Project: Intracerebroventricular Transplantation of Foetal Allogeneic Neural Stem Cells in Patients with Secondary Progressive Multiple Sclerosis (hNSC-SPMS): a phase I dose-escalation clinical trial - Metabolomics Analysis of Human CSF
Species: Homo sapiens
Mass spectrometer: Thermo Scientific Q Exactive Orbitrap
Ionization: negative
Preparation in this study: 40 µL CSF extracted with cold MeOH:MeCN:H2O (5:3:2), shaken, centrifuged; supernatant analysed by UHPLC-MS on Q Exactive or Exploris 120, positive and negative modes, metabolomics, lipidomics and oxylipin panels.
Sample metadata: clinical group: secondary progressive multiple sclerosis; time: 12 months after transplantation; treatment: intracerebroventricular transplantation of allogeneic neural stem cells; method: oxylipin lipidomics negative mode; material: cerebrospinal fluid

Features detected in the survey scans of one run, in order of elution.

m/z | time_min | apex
401.1816 | 3.75 | 2.9e4
177.0912 | 3.75 | 2.0e4
283.1104 | 3.75 | 1.7e5
671.0999 | 3.75 | 2.0e4
213.0762 | 3.75 | 2.0e4
431.2647 | 3.76 | 5.0e4
309.0835 | 3.76 | 4.9e4
431.2282 | 3.76 | 2.6e4
705.3284 | 3.77 | 2.8e5
695.2994 | 3.77 | 4.0e4
263.1650 | 3.77 | 3.2e4
160.9726 | 3.77 | 3.1e4
467.2648 | 3.77 | 9.6e4
237.0437 | 3.77 | 8.4e4
253.0750 | 3.77 | 5.0e4
331.2491 | 3.77 | 2.2e4
583.2566 | 3.77 | 2.0e4
257.1757 | 3.78 | 2.3e5
279.1581 | 3.78 | 4.8e4
445.2959 | 3.79 | 1.2e5
393.2281 | 3.79 | 4.5e4
215.1284 | 3.79 | 3.9e4
315.1811 | 3.79 | 3.7e4
295.1539 | 3.79 | 3.1e4
231.9314 | 3.79 | 2.1e4
431.2196 | 3.80 | 7.8e4
495.2600 | 3.80 | 4.7e4
464.2370 | 3.80 | 3.7e4
253.1441 | 3.80 | 2.1e4
343.2125 | 3.80 | 9.0e4
341.2332 | 3.81 | 2.7e4
391.2855 | 3.82 | 2.6e4
285.1343 | 3.82 | 1.4e5
431.2647 | 3.82 | 4.0e4
211.0605 | 3.82 | 3.7e4
372.2390 | 3.82 | 2.9e4
249.1127 | 3.82 | 2.4e4
375.0245 | 3.84 | 2.8e5
411.2385 | 3.84 | 3.1e4
327.1636 | 3.84 | 3.0e4
411.0011 | 3.84 | 2.5e4
761.3550 | 3.84 | 2.5e4
449.3271 | 3.84 | 2.2e4
425.0533 | 3.84 | 7.9e4
365.0343 | 3.84 | 5.1e4
427.0498 | 3.84 | 3.6e4
243.1963 | 3.85 | 1.1e5
624.0495 | 3.85 | 2.7e4
209.0665 | 3.86 | 2.7e5
168.0187 | 3.86 | 2.4e5
431.0326 | 3.86 | 2.3e5
195.0143 | 3.86 | 2.3e5
150.9877 | 3.86 | 2.1e5
483.9982 | 3.86 | 1.2e5
137.0263 | 3.86 | 1.2e5
211.0458 | 3.86 | 9.5e4
275.0365 | 3.86 | 9.0e4
384.9496 | 3.86 | 8.5e4
387.9882 | 3.86 | 8.4e4
382.9491 | 3.86 | 6.1e4
391.0727 | 3.86 | 5.8e4
381.9502 | 3.86 | 5.4e4
323.1841 | 3.86 | 4.8e4
449.0431 | 3.86 | 4.7e4
353.0405 | 3.86 | 4.7e4
383.9499 | 3.86 | 4.4e4
329.0914 | 3.86 | 3.8e4
289.0589 | 3.86 | 3.7e4
311.2227 | 3.86 | 3.7e4
213.0252 | 3.86 | 3.6e4
475.1974 | 3.86 | 3.4e4
495.2993 | 3.86 | 3.3e4
433.0118 | 3.86 | 3.2e4
386.9524 | 3.86 | 3.1e4
168.9984 | 3.86 | 3.0e4
380.9489 | 3.86 | 2.9e4
227.2012 | 3.86 | 2.7e4
157.1224 | 3.86 | 2.6e4
152.9671 | 3.86 | 2.5e4
319.0332 | 3.86 | 2.3e4
269.1761 | 3.86 | 2.3e4
151.9873 | 3.86 | 2.1e4
210.0659 | 3.86 | 2.1e4
237.1495 | 3.86 | 2.0e4
333.1380 | 3.86 | 3.0e5
384.9901 | 3.86 | 6.3e4
378.9511 | 3.86 | 4.0e4
277.0334 | 3.86 | 3.5e4
439.1525 | 3.86 | 3.0e4
361.0633 | 3.87 | 3.0e5
243.0178 | 3.87 | 4.4e4
226.9866 | 3.87 | 4.2e4
353.0304 | 3.87 | 3.7e4
253.1809 | 3.87 | 2.8e4
318.0535 | 3.87 | 2.2e4
316.0569 | 3.87 | 2.6e5
317.0542 | 3.87 | 1.8e5
267.1238 | 3.87 | 9.6e4
351.0345 | 3.87 | 6.6e4
201.1490 | 3.87 | 5.4e4
223.1334 | 3.87 | 3.3e4
447.0642 | 3.88 | 1.6e5
501.0517 | 3.88 | 3.1e4
503.0487 | 3.88 | 2.4e4
387.2864 | 3.89 | 2.2e5
449.0616 | 3.89 | 3.8e4
327.2176 | 3.89 | 2.6e4
573.3647 | 3.89 | 2.4e4
241.1443 | 3.89 | 9.6e4
197.1540 | 3.89 | 3.8e4
375.0244 | 3.90 | 2.8e5
116.9195 | 3.90 | 4.2e4
386.2914 | 3.90 | 3.8e4
393.1050 | 3.90 | 2.8e4
357.0139 | 3.91 | 2.8e5
211.0605 | 3.91 | 7.4e4
311.0629 | 3.91 | 6.5e4
487.2547 | 3.91 | 4.2e4
222.6841 | 3.91 | 3.7e4
421.1565 | 3.91 | 3.6e4
238.6777 | 3.91 | 2.0e4
223.3751 | 3.91 | 6.3e4
181.1589 | 3.91 | 3.0e4
302.0048 | 3.92 | 2.5e5
303.0023 | 3.92 | 1.7e5
427.0324 | 3.92 | 1.6e5
368.9932 | 3.92 | 1.2e5
437.0614 | 3.92 | 9.8e4
228.9658 | 3.92 | 9.1e4
222.6794 | 3.92 | 6.0e4
235.0072 | 3.92 | 5.2e4
225.1492 | 3.92 | 5.1e4
150.0118 | 3.92 | 4.6e4
343.0526 | 3.92 | 4.0e4
481.0878 | 3.92 | 3.7e4
429.0473 | 3.92 | 3.6e4
347.0112 | 3.92 | 2.9e4
271.0130 | 3.92 | 2.6e4
355.0346 | 3.92 | 2.1e4
304.0018 | 3.92 | 2.0e4
150.9877 | 3.92 | 1.5e5
249.1493 | 3.92 | 6.3e4
444.9956 | 3.92 | 2.1e4
375.0595 | 3.93 | 8.2e4
417.0717 | 3.93 | 2.1e4
431.0327 | 3.94 | 2.5e5
283.1552 | 3.94 | 1.7e5
435.0821 | 3.94 | 8.1e4
448.0643 | 3.94 | 6.4e4
479.1081 | 3.94 | 5.0e4
450.0434 | 3.94 | 2.2e4
282.9947 | 3.94 | 1.3e5
302.0222 | 3.94 | 9.7e4
335.0033 | 3.94 | 7.5e4
229.1440 | 3.94 | 5.9e4
337.0003 | 3.94 | 3.4e4
303.0200 | 3.94 | 3.3e4
283.9940 | 3.94 | 2.7e4
311.1862 | 3.94 | 2.2e4
527.0205 | 3.95 | 2.0e5
436.9698 | 3.95 | 7.3e4
562.9973 | 3.95 | 2.9e4
271.1915 | 3.95 | 1.5e5
266.1034 | 3.95 | 1.0e5
357.1496 | 3.95 | 2.8e4
391.2703 | 3.96 | 5.8e4
358.9933 | 3.96 | 4.3e4
507.2237 | 3.96 | 3.9e4
249.9781 | 3.96 | 3.3e4
269.2122 | 3.97 | 1.5e5
307.1912 | 3.97 | 1.2e5
233.0280 | 3.97 | 1.0e5
411.0009 | 3.97 | 2.4e4
291.0159 | 3.98 | 1.4e5
421.0299 | 3.98 | 8.6e4
204.9398 | 3.98 | 2.5e4
320.1900 | 3.99 | 4.2e4
285.2071 | 3.99 | 2.4e5
284.9741 | 4.00 | 4.1e4
389.2547 | 4.01 | 2.4e4
323.1856 | 4.01 | 3.8e4
345.0680 | 4.02 | 1.4e5
226.0065 | 4.02 | 7.4e4
447.3113 | 4.02 | 6.0e4
501.0518 | 4.02 | 4.8e4
223.3750 | 4.02 | 4.6e4
511.0795 | 4.02 | 3.0e4
503.0484 | 4.02 | 3.0e4
333.1383 | 4.02 | 2.6e4
239.4443 | 4.02 | 2.3e4
312.5066 | 4.03 | 1.7e5
414.3223 | 4.03 | 6.5e4
227.0038 | 4.03 | 5.7e4
367.0141 | 4.03 | 5.5e4
357.1492 | 4.03 | 5.2e4
493.0691 | 4.03 | 5.1e4
427.0319 | 4.03 | 3.6e4
224.0313 | 4.03 | 2.8e5
239.0228 | 4.03 | 1.4e5
558.0168 | 4.03 | 1.3e5
138.0258 | 4.03 | 1.1e5
687.3176 | 4.03 | 9.6e4
282.9943 | 4.03 | 9.3e4
380.2807 | 4.03 | 7.2e4
343.0527 | 4.03 | 6.1e4
225.1104 | 4.03 | 5.9e4
157.1222 | 4.03 | 5.8e4
257.2122 | 4.03 | 5.0e4
458.9682 | 4.03 | 4.7e4
407.2650 | 4.03 | 4.4e4
153.0572 | 4.03 | 4.1e4
151.0784 | 4.03 | 3.9e4
403.1101 | 4.03 | 3.8e4
251.1320 | 4.03 | 3.6e4
222.6835 | 4.03 | 3.6e4
213.1128 | 4.03 | 3.4e4
127.0370 | 4.03 | 3.3e4
341.0738 | 4.03 | 3.2e4
341.1781 | 4.03 | 3.0e4
325.2382 | 4.03 | 2.5e4
452.9703 | 4.03 | 2.4e4
217.1118 | 4.03 | 2.2e4
313.6554 | 4.04 | 3.0e5
316.0573 | 4.04 | 2.6e5
133.0677 | 4.04 | 1.8e5
297.5804 | 4.04 | 1.8e5
317.0541 | 4.04 | 1.5e5
381.0535 | 4.04 | 1.4e5
416.0015 | 4.04 | 1.3e5
159.0083 | 4.04 | 1.1e5
680.0755 | 4.04 | 1.0e5
383.0509 | 4.04 | 4.8e4
264.9833 | 4.04 | 4.2e4
353.0490 | 4.04 | 4.0e4
455.9850 | 4.04 | 3.8e4
457.9682 | 4.04 | 3.7e4
433.0116 | 4.04 | 3.5e4
302.9845 | 4.04 | 3.3e4
455.9689 | 4.04 | 3.3e4
132.9222 | 4.04 | 3.2e4
179.0737 | 4.04 | 2.9e4
107.0237 | 4.04 | 2.8e4
560.0143 | 4.04 | 2.6e4
429.0476 | 4.04 | 2.6e4
114.0183 | 4.04 | 2.4e4
146.0811 | 4.04 | 2.1e4
202.1078 | 4.04 | 2.1e4
296.5105 | 4.04 | 1.9e5
240.0635 | 4.04 | 1.6e5
451.0223 | 4.04 | 1.1e5
413.0029 | 4.04 | 8.3e4
435.2958 | 4.04 | 8.0e4
382.0530 | 4.04 | 6.1e4
277.1441 | 4.04 | 5.4e4
281.0157 | 4.04 | 4.5e4
287.2224 | 4.04 | 4.0e4
403.0483 | 4.04 | 3.6e4
483.9892 | 4.04 | 3.1e4
453.0192 | 4.04 | 2.8e4
239.1649 | 4.04 | 2.7e4
579.9992 | 4.04 | 2.7e4
295.1373 | 4.04 | 2.6e4
474.9634 | 4.04 | 2.6e4
226.9864 | 4.05 | 4.0e4
415.0028 | 4.05 | 3.1e4
744.1400 | 4.05 | 3.0e4
525.0409 | 4.05 | 3.0e4
127.0374 | 4.05 | 2.5e4
222.1243 | 4.05 | 2.1e4
142.0498 | 4.05 | 2.1e4
165.0579 | 4.05 | 2.1e4
458.0007 | 4.05 | 5.3e4
559.0182 | 4.05 | 4.3e4
373.2598 | 4.05 | 4.1e4
464.3226 | 4.06 | 6.3e4
495.0487 | 4.07 | 2.9e5
449.0432 | 4.07 | 1.5e5
481.3645 | 4.07 | 4.4e4
485.0197 | 4.07 | 3.7e4
451.0405 | 4.07 | 3.6e4
541.0364 | 4.07 | 2.7e4
487.0171 | 4.07 | 2.2e4
393.1044 | 4.08 | 2.7e4
428.3014 | 4.08 | 3.0e4
385.0814 | 4.08 | 2.9e4
389.2547 | 4.09 | 3.0e4
277.1808 | 4.10 | 7.0e4
315.1809 | 4.10 | 5.5e4
413.3105 | 4.10 | 2.0e4
388.1555 | 4.11 | 2.9e5
215.1647 | 4.11 | 9.3e4
569.1712 | 4.11 | 7.8e4
371.2439 | 4.11 | 5.6e4
209.0122 | 4.11 | 4.1e4
425.0534 | 4.11 | 9.2e4
289.9368 | 4.11 | 3.0e4
301.0231 | 4.12 | 2.8e5
431.0326 | 4.12 | 2.1e5
419.0508 | 4.12 | 1.3e5
255.1601 | 4.12 | 1.1e5
747.3755 | 4.12 | 8.9e4
315.0215 | 4.12 | 8.6e4
247.1701 | 4.12 | 5.9e4
367.0138 | 4.12 | 4.3e4
323.1473 | 4.12 | 2.2e4
309.2069 | 4.12 | 2.1e4
285.2072 | 4.13 | 1.5e5
302.0222 | 4.13 | 4.0e4
329.0733 | 4.13 | 3.6e4
307.1894 | 4.13 | 2.3e4
605.3335 | 4.13 | 2.1e4
391.2854 | 4.13 | 1.1e5
525.0411 | 4.13 | 5.2e4
434.9908 | 4.13 | 2.3e4
447.3116 | 4.13 | 2.1e4
343.1702 | 4.14 | 1.2e5
315.2540 | 4.14 | 5.5e4
431.3178 | 4.14 | 4.0e4
412.3069 | 4.15 | 7.3e4
229.1804 | 4.15 | 3.9e4
475.3065 | 4.15 | 1.8e5
497.2886 | 4.15 | 1.2e5
393.1510 | 4.15 | 7.2e4
465.2774 | 4.15 | 4.0e4
315.1344 | 4.15 | 3.4e4
387.1338 | 4.15 | 2.4e4
317.1064 | 4.15 | 2.0e4
277.1444 | 4.16 | 7.6e4
300.2180 | 4.16 | 3.4e4
323.1862 | 4.17 | 3.4e4
220.1465 | 4.17 | 2.6e4
575.0702 | 4.17 | 2.3e4
387.2389 | 4.17 | 6.9e4
311.0630 | 4.17 | 4.7e4
513.0591 | 4.18 | 3.0e5
503.0307 | 4.18 | 2.9e5
304.9643 | 4.18 | 2.1e5
423.0093 | 4.18 | 2.0e5
232.9243 | 4.18 | 9.7e4
495.0488 | 4.18 | 8.3e4
557.0854 | 4.18 | 6.2e4
512.9783 | 4.18 | 6.2e4
627.0367 | 4.18 | 6.0e4
350.9697 | 4.18 | 5.3e4
347.0113 | 4.18 | 4.1e4
284.9743 | 4.18 | 3.6e4
274.9718 | 4.18 | 3.5e4
467.0535 | 4.18 | 3.1e4
507.0285 | 4.18 | 3.0e4
380.9968 | 4.18 | 2.8e4
306.9608 | 4.18 | 2.7e4
530.0495 | 4.18 | 2.4e4
453.0368 | 4.18 | 2.4e4
517.0306 | 4.18 | 2.3e4
130.9824 | 4.18 | 2.2e4
489.0174 | 4.18 | 2.2e4
434.9624 | 4.19 | 4.0e4
305.9633 | 4.19 | 3.8e4
313.1814 | 4.19 | 2.7e4
581.0475 | 4.19 | 2.4e4
271.2280 | 4.20 | 1.4e5
385.3074 | 4.20 | 2.4e4
389.2547 | 4.20 | 2.3e4
307.1586 | 4.21 | 1.6e5
795.3756 | 4.21 | 2.4e4
292.9951 | 4.22 | 2.9e4
323.1536 | 4.22 | 2.1e4
301.0231 | 4.23 | 3.0e5
425.0533 | 4.23 | 1.5e5
479.1080 | 4.23 | 2.5e4
499.0719 | 4.23 | 2.0e5
223.3746 | 4.23 | 1.4e5
222.6797 | 4.23 | 1.1e5
501.0687 | 4.23 | 1.1e5
291.0160 | 4.23 | 9.4e4
435.0820 | 4.23 | 7.8e4
222.6842 | 4.23 | 7.6e4
226.9866 | 4.23 | 6.9e4
233.0279 | 4.23 | 6.1e4
367.0138 | 4.23 | 4.5e4
414.3227 | 4.23 | 4.5e4
302.0221 | 4.23 | 4.1e4
439.0536 | 4.23 | 3.3e4
303.9885 | 4.23 | 3.0e4
256.2360 | 4.23 | 2.2e4
283.0859 | 4.24 | 9.9e4
349.0552 | 4.24 | 8.0e4
223.3787 | 4.24 | 5.2e4
249.9781 | 4.24 | 4.1e4
231.9314 | 4.24 | 2.1e4
319.1223 | 4.25 | 2.5e4
383.2415 | 4.25 | 1.7e5
451.2292 | 4.25 | 3.4e4
164.8945 | 4.25 | 3.2e4
373.2128 | 4.25 | 2.5e4
243.0532 | 4.25 | 2.1e4
333.1365 | 4.26 | 1.9e5
284.9742 | 4.26 | 6.6e4
559.3852 | 4.26 | 5.6e4
243.1965 | 4.26 | 4.3e4
